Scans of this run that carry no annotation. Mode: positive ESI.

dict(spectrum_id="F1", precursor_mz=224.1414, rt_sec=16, productMz=np.array([91.0547,93.0699,119.0513,121.0604,134.9830,141.9592,165.0548,166.0573,171.0025,171.0125]), rel_int=np.array([35.6,50.1,16.0,20.8,8.0,7.5,100.0,24.5,7.3,7.5]))

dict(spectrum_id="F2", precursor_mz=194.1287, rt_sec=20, productMz=np.array([90.9466,101.9547,107.0493,123.9646,124.9996,135.0452,148.9888,149.9610,154.9719,171.0305]), rel_int=np.array([19.8,16.7,59.3,17.9,19.1,100.0,19.8,20.4,16.7,16.1]))

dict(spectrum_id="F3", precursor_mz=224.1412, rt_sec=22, productMz=np.array([79.0534,91.0553,92.0639,93.0708,103.0535,119.0477,121.0644,135.0439,165.0555,169.0463]), rel_int=np.array([27.6,65.8,13.2,83.9,14.0,24.7,71.6,16.9,100.0,14.8]))

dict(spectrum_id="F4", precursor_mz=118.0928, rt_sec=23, productMz=np.array([92.0081,99.8679,102.0552]), rel_int=np.array([50.0,23.1,100.0]))

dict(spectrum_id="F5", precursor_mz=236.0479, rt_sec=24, productMz=np.array([106.9942,112.9885,125.0008,130.9999,131.9729,135.9711,153.9578,175.0154,176.9849,193.0307]), rel_int=np.array([67.5,25.4,100.0,31.0,38.9,35.7,55.6,25.4,57.1,49.2]))

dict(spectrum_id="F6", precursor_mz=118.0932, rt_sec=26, productMz=np.array([97.0849,105.0366,114.0454]), rel_int=np.array([13.6,100.0,50.0]))

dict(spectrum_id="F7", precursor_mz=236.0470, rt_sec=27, productMz=np.array([125.0029,132.9895,135.9710,148.9975,152.9976,163.1065,175.0174,176.9828,193.0306,195.0172]), rel_int=np.array([96.2,34.2,98.7,40.5,37.4,23.4,51.3,100.0,24.7,25.3]))

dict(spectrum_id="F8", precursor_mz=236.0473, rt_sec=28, productMz=np.array([106.9927,117.9686,125.0036,135.9477,136.9530,153.0003,153.9521,159.0730,162.9657,176.9846]), rel_int=np.array([31.2,20.3,100.0,27.1,55.7,63.0,26.0,21.4,18.8,47.4]))

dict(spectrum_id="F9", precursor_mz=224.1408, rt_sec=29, productMz=np.array([83.9282,91.0530,93.0690,119.0443,121.0634,125.0065,161.9648,163.0400,165.0558,165.0997]), rel_int=np.array([9.4,45.1,54.9,12.3,46.8,9.7,10.7,10.1,100.0,14.9]))

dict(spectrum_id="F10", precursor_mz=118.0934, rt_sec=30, productMz=np.array([87.0062,99.0435,105.0397,111.9673]), rel_int=np.array([88.6,100.0,80.1,88.6]))

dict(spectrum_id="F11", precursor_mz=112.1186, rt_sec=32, productMz=np.array([84.0821,85.0857,88.0450,95.1011,97.0125,98.0072,106.0139,106.8549,108.0450]), rel_int=np.array([100.0,26.1,45.1,8.1,26.6,16.7,32.4,5.9,6.8]))

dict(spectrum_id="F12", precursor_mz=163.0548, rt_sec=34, productMz=np.array([84.9605,94.9444,105.0058,117.0385,122.0579,135.0508,136.0509,145.0565,148.9635,163.0547]), rel_int=np.array([66.2,19.0,17.6,30.6,15.3,100.0,24.5,16.7,15.7,19.9]))

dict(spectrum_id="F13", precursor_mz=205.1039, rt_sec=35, productMz=np.array([86.9901,105.0013,117.0380,135.0504,145.0337,163.0454,164.0460,165.0383,165.0547,165.0593]), rel_int=np.array([15.7,16.1,35.6,70.4,90.8,100.0,49.3,22.4,15.7,17.6]))

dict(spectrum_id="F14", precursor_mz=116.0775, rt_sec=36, productMz=np.array([97.0759,97.9345,105.0444]), rel_int=np.array([100.0,7.5,16.9]))

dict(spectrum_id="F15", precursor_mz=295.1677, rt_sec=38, productMz=np.array([116.0706,122.9221,124.9230,209.0086,211.0067,242.1066,251.0298,259.1285,260.1121,277.1378]), rel_int=np.array([41.6,27.6,29.2,100.0,34.1,27.6,31.4,81.9,25.1,33.6]))

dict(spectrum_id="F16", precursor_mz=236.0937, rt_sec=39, productMz=np.array([149.0113,150.0158,151.0089,162.0427,162.0581,163.0465,176.0581,177.0636,178.0582,192.0865]), rel_int=np.array([100.0,9.6,10.5,54.3,7.3,8.8,64.0,6.0,5.2,6.4]))

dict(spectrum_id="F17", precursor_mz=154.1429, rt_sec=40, productMz=np.array([81.0453,82.0530,83.0604,93.0451,95.0603,96.0652,107.0621,110.0713,122.0704,137.0937]), rel_int=np.array([9.8,5.6,14.3,10.7,100.0,7.9,3.5,81.3,11.2,19.1]))

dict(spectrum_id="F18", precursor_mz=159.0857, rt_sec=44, productMz=np.array([83.0606,84.0439,85.0281,95.0602,96.0425,98.9846,102.0921,103.0385,113.0706,114.0743]), rel_int=np.array([61.0,28.6,10.3,9.8,10.3,7.3,6.6,19.4,100.0,11.1]))

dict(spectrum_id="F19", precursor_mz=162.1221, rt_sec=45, productMz=np.array([85.0279,85.0455,85.0525,98.0577,102.0916,103.0390,103.0623,103.0939,104.0424,160.0919]), rel_int=np.array([29.0,3.7,3.9,4.7,41.0,100.0,4.7,3.9,8.4,4.1]))

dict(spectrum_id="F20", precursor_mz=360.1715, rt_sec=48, productMz=np.array([85.0283,97.0282,109.0262,127.0395,145.0498,146.0529,163.0603,183.0861,198.0969,325.1107]), rel_int=np.array([87.8,21.4,7.3,18.0,100.0,6.9,71.8,23.0,7.9,7.7]))

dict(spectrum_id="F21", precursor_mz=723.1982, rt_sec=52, productMz=np.array([116.0719,139.0559,168.0661,186.0771,204.0883,220.0790,346.8975,405.0124,520.0769,660.9969]), rel_int=np.array([64.8,25.0,44.5,71.9,100.0,54.3,28.1,34.0,47.3,31.6]))

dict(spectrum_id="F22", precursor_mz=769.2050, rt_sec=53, productMz=np.array([138.0538,168.0645,168.0832,186.0761,204.0853,204.1214,405.0041,410.0856,428.1760,608.0928]), rel_int=np.array([58.3,57.8,14.2,48.4,100.0,12.5,12.8,14.5,20.4,34.9]))

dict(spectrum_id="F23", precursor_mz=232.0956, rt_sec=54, productMz=np.array([96.0805,127.0333,140.0702,144.0656,158.0800,172.0606,173.0645,186.0764,186.1091,187.0797]), rel_int=np.array([4.4,6.5,5.1,5.8,4.7,30.9,4.5,100.0,7.2,15.5]))

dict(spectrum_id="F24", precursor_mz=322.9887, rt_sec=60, productMz=np.array([177.9557,177.9925,203.9688,205.9493,205.9879,206.9602,223.9601,231.9642,231.9745,277.9726]), rel_int=np.array([51.7,48.7,74.7,100.0,70.0,49.3,66.0,95.7,47.3,60.6]))

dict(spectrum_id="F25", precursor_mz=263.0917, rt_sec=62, productMz=np.array([84.0451,130.0483,147.0653,176.9957,181.0942,182.0456,200.0897,216.0886,244.1255,245.1118]), rel_int=np.array([100.0,93.3,86.7,52.0,44.7,76.0,74.0,52.7,42.0,43.3]))

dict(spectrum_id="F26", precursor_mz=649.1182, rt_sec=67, productMz=np.array([97.0281,97.0403,213.0159,227.0674,325.0439,325.0748,325.1134,326.0456]), rel_int=np.array([35.9,4.6,16.0,6.2,100.0,6.5,3.4,9.6]))

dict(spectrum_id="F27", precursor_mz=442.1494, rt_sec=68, productMz=np.array([97.0276,118.0865,119.0894,143.0284,151.0637,213.0182,325.0441,379.1380,397.1560,398.1596]), rel_int=np.array([40.4,100.0,6.2,6.8,7.9,5.5,20.1,12.6,37.7,6.4]))

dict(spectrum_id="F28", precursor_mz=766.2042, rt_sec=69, productMz=np.array([118.0911,195.0163,258.1459,325.0412,379.1332,397.1466,428.0392,441.1418,442.1231,649.0707]), rel_int=np.array([60.3,23.4,32.2,85.4,31.0,52.6,46.8,46.8,100.0,72.5]))

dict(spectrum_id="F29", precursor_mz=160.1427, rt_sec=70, productMz=np.array([84.0447,91.0532,97.0457,99.0465,101.0584,102.0611,112.0740,123.0697,130.0559,158.0988]), rel_int=np.array([4.9,4.9,5.0,4.9,100.0,13.3,9.1,4.7,4.7,18.8]))

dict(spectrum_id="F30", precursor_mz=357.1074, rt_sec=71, productMz=np.array([118.0850,207.0547,209.0036,253.0667,295.0831,312.1396,313.0978,313.1347,313.1505,314.1349]), rel_int=np.array([21.9,18.0,20.5,54.9,71.4,100.0,62.7,39.2,16.3,20.5]))

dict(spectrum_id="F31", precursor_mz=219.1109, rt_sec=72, productMz=np.array([100.9684,136.9522,146.0464,148.9896,153.9546,156.0670,158.9827,176.9856,194.9992,201.0883]), rel_int=np.array([28.8,36.9,20.4,20.1,33.2,39.1,22.3,100.0,19.7,23.7]))

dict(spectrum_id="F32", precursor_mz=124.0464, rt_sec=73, productMz=np.array([71.0694,78.0339,78.0562,80.0200,80.0494,84.0391,96.0458,106.0447,117.0319,119.9497]), rel_int=np.array([7.1,31.8,20.1,14.9,100.0,22.7,32.5,20.1,6.5,7.8]))

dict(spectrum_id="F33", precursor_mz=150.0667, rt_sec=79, productMz=np.array([85.0130,85.0271,87.0254,102.0538,104.0516,105.0570,133.0315,133.0514,135.0295,150.0641]), rel_int=np.array([8.9,10.5,38.1,67.8,84.0,8.4,100.0,15.7,14.1,8.6]))

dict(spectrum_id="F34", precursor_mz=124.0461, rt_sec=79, productMz=np.array([78.0337,80.0492,81.0545,96.0451,106.0261,122.0251]), rel_int=np.array([41.5,100.0,7.2,44.4,8.1,8.3]))

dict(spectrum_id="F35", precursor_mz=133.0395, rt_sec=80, productMz=np.array([76.0286,85.0130,85.0271,86.0607,87.0259,87.0648,91.0196,92.9015,105.0005,105.9926]), rel_int=np.array([8.1,10.9,12.1,12.5,100.0,11.3,13.0,9.3,11.7,4.9]))

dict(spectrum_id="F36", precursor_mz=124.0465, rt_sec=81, productMz=np.array([78.0335,79.0397,80.0493,81.0511,96.0446]), rel_int=np.array([32.9,3.5,100.0,4.5,25.7]))

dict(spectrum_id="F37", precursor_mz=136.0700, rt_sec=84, productMz=np.array([74.9274,76.9470,82.9689,93.0595,105.0366,116.9640,119.0345]), rel_int=np.array([10.2,9.3,16.1,25.4,26.3,28.8,100.0]))

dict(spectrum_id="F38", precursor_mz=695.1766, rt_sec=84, productMz=np.array([136.0614,348.0700,348.1119,349.0727]), rel_int=np.array([43.1,100.0,5.2,14.5]))

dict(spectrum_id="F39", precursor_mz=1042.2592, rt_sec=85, productMz=np.array([136.0632,348.0700,348.1156,348.1266,349.0748,695.1331,696.1286]), rel_int=np.array([4.0,100.0,4.7,4.5,11.8,21.4,4.8]))

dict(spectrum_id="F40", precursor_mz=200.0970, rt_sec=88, productMz=np.array([88.9706,118.9425,131.9763,141.0112,141.9590,142.0158,143.0062,157.9788,159.9722,172.0048]), rel_int=np.array([13.9,14.3,24.7,100.0,20.3,33.1,23.9,19.1,57.4,15.1]))

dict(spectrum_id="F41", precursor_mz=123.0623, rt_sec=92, productMz=np.array([78.0340,80.0494,81.0539,96.0443,97.0463,106.0297]), rel_int=np.array([15.7,100.0,7.9,16.3,4.5,3.5]))

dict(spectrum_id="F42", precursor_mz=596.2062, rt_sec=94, productMz=np.array([152.0565,216.0136,233.1141,294.1136,308.0208,364.0623,364.1371,365.0631,365.0676,564.9188]), rel_int=np.array([100.0,5.5,46.5,8.6,26.5,82.6,6.3,7.9,10.1,6.2]))

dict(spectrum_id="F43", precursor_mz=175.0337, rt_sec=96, productMz=np.array([87.0055,106.9945,111.0075,111.0316,112.0110,124.9996,125.0075,129.0181,139.0024,157.0100]), rel_int=np.array([31.5,27.5,100.0,29.2,44.9,31.5,30.9,83.7,82.0,25.9]))

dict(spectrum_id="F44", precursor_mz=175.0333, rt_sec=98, productMz=np.array([84.0419,97.0065,106.9926,111.0074,112.0446,125.0013,125.0150,128.0688,130.0053,139.0035]), rel_int=np.array([33.6,27.3,27.3,100.0,43.6,41.8,32.7,30.0,30.0,25.5]))

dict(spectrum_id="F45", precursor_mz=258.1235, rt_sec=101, productMz=np.array([84.0446,129.0657,130.0498,131.0505,147.0729,167.0841,195.0769,213.0916,223.0693,241.0828]), rel_int=np.array([100.0,22.2,78.5,11.0,17.4,10.4,13.4,10.3,12.3,30.0]))

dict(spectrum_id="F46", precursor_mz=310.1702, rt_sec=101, productMz=np.array([84.0438,92.0483,93.0552,94.0732,121.0759,121.0895,232.1047,233.0927,238.1210,250.1230]), rel_int=np.array([15.6,12.4,9.9,10.2,100.0,18.8,38.9,24.2,30.9,53.9]))

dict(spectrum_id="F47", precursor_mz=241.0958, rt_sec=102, productMz=np.array([84.0451,84.0573,86.0550,130.0507,130.9811,132.9983,144.0644,158.9707,201.0632,223.1109]), rel_int=np.array([100.0,27.0,35.1,64.8,26.1,27.0,30.6,28.8,26.1,34.2]))

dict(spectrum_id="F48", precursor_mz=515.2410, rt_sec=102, productMz=np.array([84.0450,130.0499,167.0808,195.0754,223.0752,240.1044,241.0819,255.1042,258.1095,259.1040]), rel_int=np.array([20.0,20.2,7.8,22.8,7.6,12.8,26.1,12.8,100.0,10.7]))

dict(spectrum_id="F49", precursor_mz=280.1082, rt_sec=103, productMz=np.array([130.0485,136.9589,149.0242,152.0316,153.9540,173.0518,176.9844,177.9843,201.0453,203.0011]), rel_int=np.array([30.2,17.7,100.0,48.5,17.0,28.5,46.2,18.5,22.3,15.1]))

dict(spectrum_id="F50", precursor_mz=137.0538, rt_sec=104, productMz=np.array([77.0115,80.0474,87.0162,88.9532,94.0392,110.0347,112.0490,118.0293,119.0357,120.0419]), rel_int=np.array([6.1,4.9,6.0,5.6,33.3,91.7,12.6,5.1,100.0,5.1]))

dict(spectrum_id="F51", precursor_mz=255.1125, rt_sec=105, productMz=np.array([80.0490,84.0447,108.0432,126.0545,127.0591,130.0494,191.0791,192.0662,238.0710,239.0803]), rel_int=np.array([8.5,62.7,15.7,100.0,5.7,28.0,6.1,7.5,45.0,7.0]))

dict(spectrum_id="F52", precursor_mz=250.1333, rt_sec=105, productMz=np.array([84.0447,91.0542,104.0487,121.0752,122.0788,130.0537,162.0312,187.0867,232.1076,233.0915]), rel_int=np.array([19.3,20.3,21.0,100.0,12.0,25.5,18.0,24.5,57.6,20.8]))

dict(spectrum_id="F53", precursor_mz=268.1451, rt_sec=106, productMz=np.array([84.0442,94.0650,106.0649,121.0759,122.0601,123.0681,130.0504,137.0459,232.1085,250.1167]), rel_int=np.array([22.0,70.3,14.3,100.0,27.5,29.8,22.6,13.7,53.8,14.1]))

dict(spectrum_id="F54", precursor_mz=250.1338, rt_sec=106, productMz=np.array([84.0469,89.0379,104.0495,121.0758,122.0820,130.0504,187.0882,232.1070,233.0937,233.1119]), rel_int=np.array([17.6,11.3,17.4,100.0,12.2,13.6,35.2,33.4,19.6,13.2]))

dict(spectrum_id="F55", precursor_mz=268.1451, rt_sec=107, productMz=np.array([84.0445,94.0649,121.0762,122.0600,123.0677,130.0498,187.0857,232.1078,233.0917,250.1182]), rel_int=np.array([24.6,82.7,100.0,31.1,29.2,18.7,15.4,52.4,19.3,15.1]))

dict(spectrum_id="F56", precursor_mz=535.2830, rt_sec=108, productMz=np.array([94.0659,121.0762,122.0607,130.0508,232.1073,250.1186,250.1521,251.1224,268.1289,269.1334]), rel_int=np.array([13.0,28.3,4.2,7.7,21.5,100.0,6.9,9.4,93.9,12.0]))

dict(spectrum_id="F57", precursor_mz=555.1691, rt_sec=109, productMz=np.array([121.0735,138.0774,232.1130,250.1195,268.1289,280.0143,284.0118,289.0960,290.1145,301.0150]), rel_int=np.array([24.2,15.9,30.9,100.0,32.4,20.3,15.9,15.5,71.0,15.9]))

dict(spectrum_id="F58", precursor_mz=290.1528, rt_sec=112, productMz=np.array([127.0498,144.0636,148.9944,161.0814,161.0945,202.1021,206.9605,224.9622,247.9878,273.1077]), rel_int=np.array([48.8,42.1,67.8,47.1,100.0,48.8,52.1,49.6,72.7,47.1]))

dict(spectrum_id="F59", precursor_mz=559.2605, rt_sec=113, productMz=np.array([94.0653,121.0749,122.0619,232.1138,233.0897,250.1176,250.1457,251.1251,268.1294,268.1538]), rel_int=np.array([12.8,40.5,13.6,14.8,7.1,94.2,25.7,14.7,100.0,9.1]))

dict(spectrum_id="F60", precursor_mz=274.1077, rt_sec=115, productMz=np.array([97.0288,114.0544,130.0492,142.0495,154.0500,164.0708,176.9854,192.0654,226.0698,238.0726]), rel_int=np.array([87.4,46.1,66.6,30.2,28.2,28.6,47.6,44.3,31.0,100.0]))

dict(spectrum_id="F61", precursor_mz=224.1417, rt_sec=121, productMz=np.array([91.0539,93.0730,94.0757,103.0533,118.0459,120.0556,121.0677,122.0647,165.0555,214.9853]), rel_int=np.array([100.0,22.4,19.7,24.1,26.9,21.8,39.5,19.4,63.6,18.0]))

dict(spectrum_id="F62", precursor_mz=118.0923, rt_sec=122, productMz=np.array([92.0492,97.0698,105.0397,113.9653]), rel_int=np.array([93.1,48.3,58.6,100.0]))

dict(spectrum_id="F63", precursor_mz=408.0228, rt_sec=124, productMz=np.array([161.9597,179.9734,190.9659,207.9649,225.9762,290.9790,307.9853,308.9934,325.9927,349.0069]), rel_int=np.array([23.7,22.6,38.3,100.0,69.0,22.6,77.4,48.9,70.8,24.1]))

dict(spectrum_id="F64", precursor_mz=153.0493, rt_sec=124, productMz=np.array([82.0387,108.0185,108.0625,110.0339,110.1219,122.0647,128.0439,134.9901,136.0137,153.0481]), rel_int=np.array([9.2,17.2,10.2,100.0,11.2,12.2,9.9,8.9,20.1,25.4]))

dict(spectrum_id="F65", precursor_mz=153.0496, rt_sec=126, productMz=np.array([81.0077,82.0387,93.0140,110.0349,111.0345,128.0435,128.0528,136.0149,137.0155]), rel_int=np.array([7.2,5.7,3.9,100.0,4.2,5.4,4.9,41.2,3.4]))

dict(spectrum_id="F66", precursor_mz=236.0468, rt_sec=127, productMz=np.array([97.0743,120.0435,125.0044,148.9934,162.9676,174.9920,176.9861,188.0989,193.0314,212.0986]), rel_int=np.array([24.8,25.6,100.0,24.1,23.3,42.1,72.2,23.3,81.9,25.6]))

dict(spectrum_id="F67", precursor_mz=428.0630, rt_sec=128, productMz=np.array([92.0492,136.0620,136.0737,137.0767,238.1253,266.1147,348.0688,382.1859,382.1978,383.1956]), rel_int=np.array([21.3,21.7,20.5,50.0,20.9,100.0,18.8,24.6,29.1,24.2]))

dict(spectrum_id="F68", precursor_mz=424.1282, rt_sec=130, productMz=np.array([114.0001,156.0121,186.0229,192.0315,214.0165,259.0384,260.0252,277.0452,295.0592,349.0731]), rel_int=np.array([12.6,12.9,12.3,57.8,28.5,62.4,24.5,30.0,100.0,31.5]))

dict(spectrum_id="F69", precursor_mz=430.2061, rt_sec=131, productMz=np.array([84.0440,130.0611,136.0626,137.0713,147.0882,175.0822,266.1131,266.1336,267.1171,428.0434]), rel_int=np.array([16.3,12.6,20.3,41.4,10.5,8.8,100.0,13.0,12.1,8.7]))

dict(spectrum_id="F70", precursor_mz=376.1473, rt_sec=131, productMz=np.array([184.0429,184.0504,185.0618,230.0567,247.0825,313.0908,314.1330,332.1358,358.1109,358.1222]), rel_int=np.array([29.7,22.5,34.1,24.6,100.0,33.4,24.6,42.3,29.7,26.3]))

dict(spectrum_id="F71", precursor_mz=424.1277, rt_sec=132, productMz=np.array([113.9997,156.0112,192.0324,214.0163,259.0391,260.0228,277.0483,295.0590,296.0621,349.0701]), rel_int=np.array([14.5,21.9,60.6,23.8,54.3,25.0,38.4,100.0,13.2,44.6]))

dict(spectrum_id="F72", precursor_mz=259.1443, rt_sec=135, productMz=np.array([84.0452,84.0811,85.0840,114.0545,168.1003,170.0807,195.1124,213.1232,214.1250,214.1391]), rel_int=np.array([4.1,53.8,3.9,5.2,4.0,4.7,32.8,100.0,12.8,3.5]))

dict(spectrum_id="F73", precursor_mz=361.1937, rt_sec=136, productMz=np.array([84.0440,86.0607,105.0743,123.0491,136.0767,165.0548,182.0815,240.0935,343.1595,344.1414]), rel_int=np.array([45.0,66.7,46.5,46.5,67.4,81.4,100.0,61.2,47.3,65.1]))

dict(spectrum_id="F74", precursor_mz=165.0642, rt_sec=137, productMz=np.array([94.0723,95.0481,107.0590,119.0495,123.0349,123.0431,124.0430,147.0415,149.0706,150.9656]), rel_int=np.array([17.6,77.8,49.4,86.9,26.1,100.0,35.2,30.7,47.7,18.2]))

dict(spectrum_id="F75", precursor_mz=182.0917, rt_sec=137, productMz=np.array([91.0536,95.0491,107.0486,118.0647,119.0488,123.0441,136.0755,137.0789,147.0438,165.0549]), rel_int=np.array([81.3,26.4,17.3,9.2,58.7,68.7,100.0,13.4,21.9,11.9]))

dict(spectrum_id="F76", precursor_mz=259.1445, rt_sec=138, productMz=np.array([84.0805,85.0838,114.0548,122.0975,149.1073,168.1024,195.1133,196.1159,213.1236,214.1257]), rel_int=np.array([66.2,6.8,4.3,3.7,3.0,5.9,40.8,4.1,100.0,16.4]))

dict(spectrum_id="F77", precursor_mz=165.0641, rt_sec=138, productMz=np.array([91.0543,92.0566,95.0486,96.0493,107.0594,109.0625,119.0489,120.0517,123.0446,124.0489]), rel_int=np.array([39.1,12.5,100.0,18.6,12.8,10.9,54.6,9.9,98.8,12.7]))

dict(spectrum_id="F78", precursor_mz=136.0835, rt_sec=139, productMz=np.array([91.0541,92.0572,107.0496,118.0656,119.0490]), rel_int=np.array([100.0,10.9,28.3,7.6,17.9]))

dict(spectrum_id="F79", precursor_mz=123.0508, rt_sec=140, productMz=np.array([81.0334,81.0572,95.0496,95.0595,96.0439,96.0529,103.0542,103.0644,105.0318,117.9711]), rel_int=np.array([13.2,6.4,100.0,37.5,7.2,5.9,15.8,6.8,6.4,7.2]))

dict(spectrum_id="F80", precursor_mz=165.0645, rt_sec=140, productMz=np.array([91.0546,95.0480,96.0509,103.0532,119.0488,120.0538,121.0684,123.0439,124.0496,147.0425]), rel_int=np.array([44.1,91.5,4.8,9.0,95.9,10.9,4.6,100.0,9.4,12.7]))

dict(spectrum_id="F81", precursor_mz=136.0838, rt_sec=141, productMz=np.array([89.0389,91.0546,107.0497,117.0551,118.0670,119.0484,120.0537]), rel_int=np.array([3.1,100.0,27.6,3.8,3.4,16.0,7.5]))

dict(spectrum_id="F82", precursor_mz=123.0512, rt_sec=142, productMz=np.array([77.0378,81.0324,93.0565,93.0683,95.0500,96.0497,105.0428,106.0399,106.0478,123.0545]), rel_int=np.array([9.6,7.1,5.0,5.5,100.0,17.6,10.7,5.7,6.5,12.8]))

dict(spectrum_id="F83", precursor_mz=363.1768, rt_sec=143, productMz=np.array([91.0541,119.0485,123.0439,136.0755,137.0786,147.0436,165.0546,166.0569,182.0813,183.0836]), rel_int=np.array([14.8,20.7,25.4,60.6,5.7,14.1,72.9,5.8,100.0,10.5]))

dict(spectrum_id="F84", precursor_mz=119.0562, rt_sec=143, productMz=np.array([74.9725,81.9888,84.9368,90.0466,91.0283,91.0543,91.0794,117.0617]), rel_int=np.array([7.1,6.5,13.0,6.5,23.7,100.0,14.8,16.0]))

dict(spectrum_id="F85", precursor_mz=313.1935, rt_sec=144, productMz=np.array([91.0547,95.0484,119.0489,123.0449,132.1004,136.0754,136.0879,165.0552,182.0816,183.0855]), rel_int=np.array([29.7,12.7,36.4,34.0,17.7,65.4,16.2,79.2,100.0,19.9]))

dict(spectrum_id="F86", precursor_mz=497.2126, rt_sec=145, productMz=np.array([172.0590,226.9596,228.9751,267.0623,293.0385,299.0925,361.1227,367.0946,414.0966,432.1260]), rel_int=np.array([30.0,28.2,26.4,27.3,40.0,26.4,28.2,100.0,28.2,26.4]))

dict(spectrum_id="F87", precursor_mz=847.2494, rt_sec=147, productMz=np.array([182.0854,192.0334,259.0263,259.0479,277.0494,295.0631,349.0710,424.1020,425.1036,426.1001]), rel_int=np.array([7.6,22.9,6.2,9.7,17.1,12.9,10.9,100.0,34.5,9.4]))

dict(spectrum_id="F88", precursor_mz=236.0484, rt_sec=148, productMz=np.array([99.0039,117.0666,124.9992,128.0486,146.0601,146.0739,153.9553,170.0708,176.9830,219.0727]), rel_int=np.array([20.3,23.2,48.6,23.7,100.0,27.7,24.9,20.3,51.4,33.9]))

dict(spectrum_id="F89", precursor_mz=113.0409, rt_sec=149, productMz=np.array([93.0462,95.0176,95.0324,96.0081,96.0228,96.0250,96.9431,97.0140,113.0392]), rel_int=np.array([13.2,28.8,15.1,100.0,31.6,24.5,7.6,16.0,28.3]))

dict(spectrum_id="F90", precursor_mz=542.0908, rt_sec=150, productMz=np.array([219.9785,238.9699,243.9771,244.9822,256.9865,257.9831,295.9887,334.0132,411.0241,428.0176]), rel_int=np.array([37.1,40.2,51.1,35.8,100.0,74.7,29.2,58.5,36.3,65.1]))

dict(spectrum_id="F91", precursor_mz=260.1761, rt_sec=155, productMz=np.array([130.0504,135.9415,147.0765,153.9560,159.9693,176.9854,177.0067,177.9793,178.9995,185.9874]), rel_int=np.array([49.3,41.9,92.6,66.9,74.3,100.0,48.5,41.9,58.1,54.4]))

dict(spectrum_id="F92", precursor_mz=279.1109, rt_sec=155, productMz=np.array([118.9450,121.0290,136.9533,149.0238,153.9553,162.9681,176.9864,179.0003,202.9991,219.0558]), rel_int=np.array([26.1,25.7,27.7,68.8,59.6,23.0,100.0,25.4,29.8,31.1]))

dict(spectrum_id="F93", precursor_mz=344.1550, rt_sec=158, productMz=np.array([95.0487,107.0464,123.0443,131.0488,202.9457,280.1154,296.8807,308.1141,309.1136,326.1218]), rel_int=np.array([13.0,20.4,17.6,10.2,10.0,55.7,11.1,26.7,11.6,100.0]))

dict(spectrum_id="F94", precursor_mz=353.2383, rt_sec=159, productMz=np.array([102.0907,104.1059,151.0051,156.0638,189.0595,191.0370,196.0201,250.0941,257.3064,293.2650]), rel_int=np.array([93.6,100.0,54.8,56.5,62.9,51.6,53.2,64.5,61.3,59.7]))

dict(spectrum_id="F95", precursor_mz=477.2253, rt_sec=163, productMz=np.array([84.0449,110.0600,130.0489,193.1055,222.0754,239.1033,239.1271,239.1420,240.1064]), rel_int=np.array([8.6,60.1,6.6,3.2,20.6,100.0,4.8,4.0,8.5]))

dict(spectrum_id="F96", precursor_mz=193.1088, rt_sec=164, productMz=np.array([91.0546,93.0727,97.0065,107.0484,107.0623,131.0546,133.0601,135.0448,147.0582,168.9268]), rel_int=np.array([20.3,15.0,23.5,22.9,43.1,16.3,20.9,100.0,20.9,16.3]))

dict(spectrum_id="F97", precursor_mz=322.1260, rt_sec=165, productMz=np.array([84.0538,84.1078,85.0553,153.0511,176.0090,176.0381,176.0548,193.0650,237.0365,242.9390]), rel_int=np.array([14.7,10.0,10.0,10.0,14.7,100.0,13.6,14.7,10.3,9.7]))

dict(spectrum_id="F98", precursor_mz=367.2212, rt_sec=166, productMz=np.array([84.0808,85.0899,129.0950,129.1023,133.9557,136.0781,186.1243,204.1354,350.1840,350.2016]), rel_int=np.array([100.0,22.5,20.7,43.2,16.8,21.8,19.6,20.0,20.0,14.7]))

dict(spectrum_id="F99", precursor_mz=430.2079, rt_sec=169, productMz=np.array([120.0502,136.0609,137.0763,266.1182,333.0117,348.0746,376.1486,401.3188,428.0370,430.2022]), rel_int=np.array([27.6,100.0,47.0,30.6,29.9,39.6,38.8,27.6,44.8,56.0]))

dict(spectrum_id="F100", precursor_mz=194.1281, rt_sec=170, productMz=np.array([89.0369,93.0698,107.0496,128.9184,135.0437,135.0701,135.9665,136.0700,148.0735,194.1270]), rel_int=np.array([8.9,6.4,14.8,8.6,100.0,6.1,6.6,6.4,7.9,21.6]))

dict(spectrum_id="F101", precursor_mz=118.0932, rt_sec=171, productMz=np.array([83.8903,99.0450,113.9588]), rel_int=np.array([35.7,92.9,100.0]))

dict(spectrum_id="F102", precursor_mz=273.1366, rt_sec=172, productMz=np.array([115.0875,130.0681,170.0880,174.9896,176.9842,194.9884,214.0728,236.0335,251.9933,256.0901]), rel_int=np.array([13.4,13.0,18.3,18.7,19.1,14.5,100.0,13.4,13.4,27.9]))

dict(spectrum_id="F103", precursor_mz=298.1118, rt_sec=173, productMz=np.array([91.0525,135.0673,146.0620,165.0542,166.0522,192.0645,234.0761,252.0858,253.0936,259.9677]), rel_int=np.array([16.9,25.9,33.3,45.0,20.1,37.6,18.0,100.0,28.1,17.5]))

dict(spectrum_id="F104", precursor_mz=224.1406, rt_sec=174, productMz=np.array([79.0528,91.0540,93.0712,121.0663,135.0440,164.9651,165.0556,165.0685,166.0615,185.9300]), rel_int=np.array([42.8,100.0,45.4,36.3,20.5,15.7,51.1,22.3,21.4,15.3]))

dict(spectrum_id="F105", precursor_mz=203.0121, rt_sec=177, productMz=np.array([84.9604,88.9676,101.0277,107.9495,108.9603,118.9418,135.0078,184.0958,185.1013,196.0029]), rel_int=np.array([100.0,24.1,30.2,27.6,25.9,63.8,22.4,50.9,47.4,25.9]))

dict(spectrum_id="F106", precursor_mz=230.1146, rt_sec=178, productMz=np.array([86.0578,129.0609,154.9660,172.0931,176.0679,184.9877,186.1618,194.0818,196.0801,212.0963]), rel_int=np.array([17.7,16.0,16.0,16.6,19.3,18.2,17.7,100.0,18.8,18.2]))

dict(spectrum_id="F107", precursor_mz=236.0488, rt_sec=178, productMz=np.array([98.0966,106.9926,118.9925,125.0018,152.9867,152.9962,158.9725,167.9949,176.9844,193.0302]), rel_int=np.array([27.7,41.5,25.4,55.4,25.4,26.1,30.8,27.7,100.0,34.6]))

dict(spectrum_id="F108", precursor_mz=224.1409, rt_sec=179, productMz=np.array([81.0269,91.0564,93.0693,110.0335,120.0620,121.0656,122.0663,122.0748,165.0559,166.0679]), rel_int=np.array([17.1,70.1,81.1,15.2,14.3,44.2,14.3,15.2,100.0,14.7]))

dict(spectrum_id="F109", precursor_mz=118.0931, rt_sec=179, productMz=np.array([91.0517,94.0589,98.9049,118.0891]), rel_int=np.array([10.6,5.6,15.6,100.0]))

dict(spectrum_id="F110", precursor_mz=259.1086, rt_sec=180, productMz=np.array([84.0451,85.0474,114.0945,131.1171,131.9755,159.9671,176.9850,184.1008,241.0924,243.1344]), rel_int=np.array([96.3,36.6,40.7,57.9,27.3,65.3,100.0,26.9,36.1,41.7]))

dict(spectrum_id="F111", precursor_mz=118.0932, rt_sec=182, productMz=np.array([84.9283,93.0565,105.0365,113.1447,113.9702]), rel_int=np.array([75.7,24.3,100.0,32.4,75.7]))

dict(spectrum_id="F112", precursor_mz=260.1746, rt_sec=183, productMz=np.array([84.0443,96.0447,114.0921,114.1043,131.1173,138.0910,155.1163,159.9675,197.1291,243.1325]), rel_int=np.array([23.1,13.9,100.0,13.1,51.2,17.3,23.5,23.9,96.7,35.7]))

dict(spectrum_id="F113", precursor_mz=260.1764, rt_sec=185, productMz=np.array([84.0446,114.0916,115.0945,131.1192,155.1160,159.9694,176.9859,197.1290,242.1462,243.1338]), rel_int=np.array([10.4,100.0,10.0,54.8,28.1,10.5,17.1,36.5,9.3,37.3]))

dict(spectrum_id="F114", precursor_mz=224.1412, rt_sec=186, productMz=np.array([80.0569,91.0544,91.0677,93.0704,95.0578,121.0643,137.0593,165.0565,167.0676,179.0727]), rel_int=np.array([13.1,54.3,13.1,100.0,11.1,51.6,11.5,79.8,11.9,11.5]))

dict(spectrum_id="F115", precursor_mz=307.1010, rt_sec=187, productMz=np.array([84.0438,130.0501,177.0318,179.0461,231.0460,231.0606,233.0608,235.0204,243.0441,257.0792]), rel_int=np.array([100.0,97.4,46.8,26.3,84.5,23.9,18.7,52.9,21.0,29.8]))

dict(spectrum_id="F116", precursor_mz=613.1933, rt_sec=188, productMz=np.array([130.0496,177.0330,179.0472,185.0371,231.0433,235.0196,355.0729,484.1165,485.1168,538.1243]), rel_int=np.array([9.7,36.6,10.0,12.2,100.0,19.7,34.6,52.2,12.8,14.6]))

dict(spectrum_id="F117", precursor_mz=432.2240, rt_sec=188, productMz=np.array([104.0488,121.0761,130.0488,187.0870,232.1092,250.1179,250.1587,251.1209,266.1108,430.1798]), rel_int=np.array([4.4,49.3,5.2,7.0,25.6,100.0,6.0,9.8,9.3,5.6]))

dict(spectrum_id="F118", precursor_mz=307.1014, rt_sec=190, productMz=np.array([84.0449,130.0495,131.0457,177.0329,179.0489,185.0377,231.0431,235.0203,243.0428,257.0752]), rel_int=np.array([83.1,71.0,19.2,79.7,45.8,18.6,100.0,50.1,22.5,30.1]))
